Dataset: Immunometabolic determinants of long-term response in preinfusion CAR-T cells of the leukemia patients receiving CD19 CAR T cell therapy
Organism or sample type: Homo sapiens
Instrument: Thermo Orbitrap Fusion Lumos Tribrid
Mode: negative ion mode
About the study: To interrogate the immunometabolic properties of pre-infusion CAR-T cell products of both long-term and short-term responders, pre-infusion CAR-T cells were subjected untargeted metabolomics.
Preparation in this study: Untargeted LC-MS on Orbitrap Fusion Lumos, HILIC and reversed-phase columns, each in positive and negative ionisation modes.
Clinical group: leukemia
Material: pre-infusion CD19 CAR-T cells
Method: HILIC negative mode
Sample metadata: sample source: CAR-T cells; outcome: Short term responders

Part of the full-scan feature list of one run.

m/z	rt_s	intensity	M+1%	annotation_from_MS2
210.9313	513	6.7e5	-
233.9241	513	6.4e5	14
334.9384	513	3.8e5	22
119.0170	513	6.4e5	-
116.9286	513	4.6e5	-
232.9245	514	4.6e6	-
112.9856	514	1.4e6	-
310.9019	514	1.0e6	19
85.0044	514	5.4e5	-
202.0643	514	5.0e5	-
173.9575	514	3.9e5	-
96.9696	516	9.8e5	-
89.0244	516	7.9e5	-	C3H5O3-
101.0244	516	6.8e5	5	C4H5O3-
155.0018	516	1.0e6	3
94.9806	517	3.5e5	-
323.0284	519	1.6e6	9
117.0194	519	5.1e5	-
202.0898	521	5.0e5	-
119.0170	523	5.3e5	-
116.9286	523	4.0e5	-
146.0459	524	7.0e6	6
111.0088	524	1.7e6	-	C5H3O3-
347.0399	524	9.7e5	10	Inosine-5'-monophosphate, C10H13N4O8P [M-H]-
128.0354	524	8.8e5	5	C5H6NO3-
174.9470	524	2.6e6	-
234.9137	524	5.0e5	-
178.9728	524	4.3e5	-
244.0228	524	3.7e5	-
198.9838	524	3.7e5	-
252.9242	524	3.4e5	-
254.9132	525	2.6e6	-
336.8874	525	5.9e5	-
78.9591	525	1.7e7	-
334.8797	525	1.9e6	-
236.9027	525	1.0e6	-
96.9715	525	3.5e5	-
138.9708	527	5.5e5	-
194.9467	528	2.8e7	0
176.9360	528	1.7e7	0
292.9234	528	6.1e6	1
512.8231	528	1.4e6	6
306.0767	528	6.5e5	11
390.9006	528	4.9e5	-
610.8007	528	3.4e5	-
96.9697	528	4.2e7	0
78.9591	528	2.5e7	0
414.8462	528	3.8e6	5
229.0119	528	1.4e6	5	C5H10O8P-
412.8826	528	9.9e5	-
158.9255	528	6.8e5	-
316.8691	528	3.8e5	-
326.9890	528	3.7e5	6	C5H13O12P2-
196.8951	529	8.7e5	-
278.9496	529	6.7e5	5
201.9984	529	3.9e5	-
216.9283	532	1.8e6	-
314.9054	532	1.8e6	-
89.0245	532	6.6e5	-	C3H5O3-
75.0088	533	6.6e5	2
312.9424	534	3.7e5	8
198.9183	535	8.5e5	-
119.0350	535	4.3e5	-
78.9591	536	1.1e7	-
155.0019	536	4.3e5	-
322.0446	537	6.3e5	10
132.0303	537	3.6e5	5	C4H7NO4 [M-H]-
117.0194	537	4.1e5	-
119.0350	538	4.4e5	-
89.0245	539	7.1e5	-	C3H5O3-
75.0088	539	6.2e5	-
85.0044	540	3.8e5	-
362.0509	540	1.0e6	10
336.8873	540	5.6e5	-
259.0224	541	1.2e6	6
119.0350	541	4.6e5	-
85.0044	543	3.9e5	-
477.0632	544	1.5e6	-
75.0088	544	5.9e5	-
479.0270	544	3.8e5	17
202.1025	544	3.5e5	-
191.0199	545	2.8e7	7	Citric acid, C6H8O7 [M-H]-
195.0450	545	9.0e6	7
111.0089	545	2.1e6	6	C5H3O3-
202.0899	545	1.5e6	-
202.0931	545	8.9e5	-
202.0575	545	5.8e5	-
119.0351	545	5.7e5	-
737.1992	545	4.7e5	30
202.0963	545	4.3e5	-
379.0862	545	4.3e5	13
202.4752	545	3.5e5	41
357.1041	546	7.1e7	14
455.0811	546	6.1e6	13	C12H24O16P-
715.2171	546	2.0e6	28	C24H43O24-
202.0612	546	7.1e5	-
154.9753	546	6.7e5	-
202.0644	546	1.3e6	-
558.0652	546	9.3e5	21	C15H22N5O14P2-
513.0869	546	7.1e5	15
75.0088	546	5.6e5	-
202.0994	546	3.8e5	-
154.9753	547	8.7e5	-
155.0019	547	5.7e5	-
202.0579	547	4.6e5	-
75.0088	548	5.9e5	-
140.0119	548	4.4e5	-
333.0595	550	8.4e5	11	C9H18O11P-
78.9591	550	4.2e6	-
606.0755	550	1.6e6	20
119.0350	551	4.6e5	-
445.0534	552	4.0e5	14	Cdp-ethanolamine, C11H20N4O11P2 [M-H]-
254.9133	553	6.4e5	-
216.9283	555	9.6e5	-
314.9055	555	4.5e5	-
89.0245	555	6.7e5	-
96.9606	555	4.7e5	-
174.9470	556	1.2e6	-
198.9184	556	4.3e5	-
336.8874	556	4.0e5	-
119.0350	558	4.4e5	-
96.9602	558	7.2e6	-
565.0476	560	8.7e5	17
98.9559	560	4.9e5	-
194.9372	560	4.9e5	-
194.9278	561	6.4e5	-
89.0245	561	6.8e5	-
96.9695	563	4.7e6	-
78.9591	566	3.1e6	-
89.0245	568	6.4e5	-
155.0018	568	5.5e5	-
96.9696	570	4.5e6	-
78.9591	570	2.6e6	-
78.9591	576	2.6e6	-
78.9591	579	2.2e6	-
89.0245	580	6.5e5	-
155.0018	581	5.4e5	-
155.0018	584	5.6e5	-
201.0262	587	3.5e6	14
202.0899	589	3.5e5	-
96.9696	594	1.9e6	-
155.0018	594	5.3e5	-
96.9696	608	1.9e6	-
96.9697	613	1.8e6	-
96.9696	618	1.6e6	-
111.0200	623	3.3e5	-
111.0200	647	3.4e5	-
111.0200	660	3.6e5	-
111.0200	665	3.8e5	-
111.0200	669	3.8e5	-
111.0200	677	4.0e5	-
111.0200	685	3.9e5	-
217.0028	687	1.4e6	-
112.9993	688	3.6e5	-
75.0087	689	7.2e5	-
232.9753	690	1.6e6	-
134.0472	691	1.7e6	-	Adenine, C5H5N5 [M-H]-
111.0201	691	4.2e5	-
89.0244	693	1.0e6	-	C3H5O3-
112.9993	696	3.8e5	-
111.0200	696	4.1e5	-
112.9993	704	3.4e5	-
111.0200	714	3.4e5	-
85.0043	719	3.3e5	-
85.0043	727	3.9e5	-
119.0170	733	3.7e5	-
119.0170	742	4.1e5	-
255.2328	742	5.5e5	-
155.0018	749	8.3e5	-
75.0087	752	3.7e5	-
283.2641	755	4.7e5	-
75.0087	772	3.5e5	-
194.9060	795	6.0e5	-
75.0087	799	3.6e5	-
202.0899	821	3.5e5	-
75.0087	830	3.6e5	-
202.0899	841	3.4e5	-
134.0472	845	8.6e5	-	Adenine, C5H5N5 [M-H]-
202.0903	848	3.9e5	-
310.9020	852	3.4e5	-
202.0900	861	4.5e5	-
202.0897	865	3.7e5	-
94.9806	867	4.4e5	-
112.9856	870	5.7e6	-
112.9856	872	5.9e6	-
202.0900	878	4.0e5	-
232.9245	880	2.5e6	-
129.0193	880	3.3e5	-	C5H5O4-
292.8914	881	5.9e5	-
179.0381	882	5.4e5	-	C6H11O4S-
119.0170	883	1.2e6	-
112.9857	888	5.9e6	-
263.9397	888	4.0e5	-
202.0901	888	4.4e5	-
263.9496	889	4.2e5	-
172.9578	891	1.1e6	-
135.9451	892	5.6e5	-
112.9857	892	6.0e6	-
287.9940	894	4.4e6	-
256.9609	894	1.4e6	-
196.9946	894	7.2e5	-
233.9241	894	3.6e5	-
242.1761	895	3.8e5	-	C13H24NO3-
85.0043	897	1.3e6	-	C2HN2O2-
116.9285	899	2.2e6	-
288.9956	899	6.0e5	-
